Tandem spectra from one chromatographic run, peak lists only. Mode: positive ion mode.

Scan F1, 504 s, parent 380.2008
strong (>30%): 149.0071 157.0134 170.9938 174.9855 185.0053 189.0011 199.0222 203.0183
medium (5-30%): 167.0388 183.0397 186.9998 190.9947 195.0654 217.0320

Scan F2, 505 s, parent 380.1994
strong (>30%): 170.9926 174.9861 185.0063 189.0017 190.9957 199.0206 203.0155
medium (5-30%): 130.9965 140.9787 142.9967 149.0078 153.0191 181.0474 184.9810

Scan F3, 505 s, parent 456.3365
strong (>30%): 120.0779 166.0813
medium (5-30%): 109.0979 121.0811 149.0537 167.0829
weak (<5%): 105.0700 107.0452 157.0980 163.9002 187.1499 195.8588 237.1320 381.3120

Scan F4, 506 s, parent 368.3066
strong (>30%): 140.0683 368.3037
medium (5-30%): 94.0609 110.0582 112.0733 122.0540 128.0660 129.0504 129.0709 141.0711 240.2623 290.2791 322.3047 350.2957

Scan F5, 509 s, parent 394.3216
strong (>30%): 128.0679 140.0669 394.3210
medium (5-30%): 95.0813 96.0785 111.0397 112.0737 129.0747 148.0708 154.0816 166.0826 266.2778 316.2945 366.3228

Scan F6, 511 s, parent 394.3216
strong (>30%): 128.0689 140.0668 394.3214
medium (5-30%): 95.0832 110.0597 111.0599 112.0751 166.0833 266.2812 316.2912 332.3272 376.3079 377.3099
weak (<5%): 140.1207

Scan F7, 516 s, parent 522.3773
strong (>30%): 350.3687
medium (5-30%): 98.9823 206.0963 351.3771 368.3832 369.3788 448.3393 522.3750
weak (<5%): 149.1269 184.0748 228.9381 307.1862 406.8067 504.3579

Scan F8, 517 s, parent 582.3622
strong (>30%): 397.3594
medium (5-30%): 98.9837 155.0078 173.0152 398.3622 410.3544 437.3378
weak (<5%): 184.0693 197.1848 278.9677 320.3235 399.3747 400.3615 423.3342

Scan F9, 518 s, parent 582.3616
strong (>30%): 397.3595
medium (5-30%): 155.0034 156.0111 184.0748 398.3617 410.3545 411.3622 437.3419
weak (<5%): 86.0942 173.0112 211.1362 389.1241 412.3575 419.3490

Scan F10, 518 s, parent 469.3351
strong (>30%): 324.2647 341.2948 469.3362
medium (5-30%): 98.9833 155.0069 158.0598 183.0362 266.2763 307.2325 320.3209 325.2651 326.2656 342.2971 366.3274

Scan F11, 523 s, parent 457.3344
strong (>30%): 298.2484
medium (5-30%): 172.0768 240.2645 255.2115 264.2615 265.2626 281.2210 299.2512 308.3260 354.3279 355.3305 457.3339
weak (<5%): 132.0962 440.3033

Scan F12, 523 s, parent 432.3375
strong (>30%): 120.0787
medium (5-30%): 107.0513 121.0834 150.9643 157.0320 163.0191 166.0814 170.9916 174.9843 176.9866 181.0402 188.9988 284.2661 405.2367

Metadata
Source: Mus musculus
Mass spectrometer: impact
This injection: method: C18 RP-UHPLC, Bruker Maxis Impact, positive ESI; extract: methanol-water (1:1); health: healthy; material: caecum tissue
Dataset: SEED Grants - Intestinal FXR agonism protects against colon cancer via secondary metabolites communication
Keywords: SEED Grants, Mouse, GNPS, Metabolomics
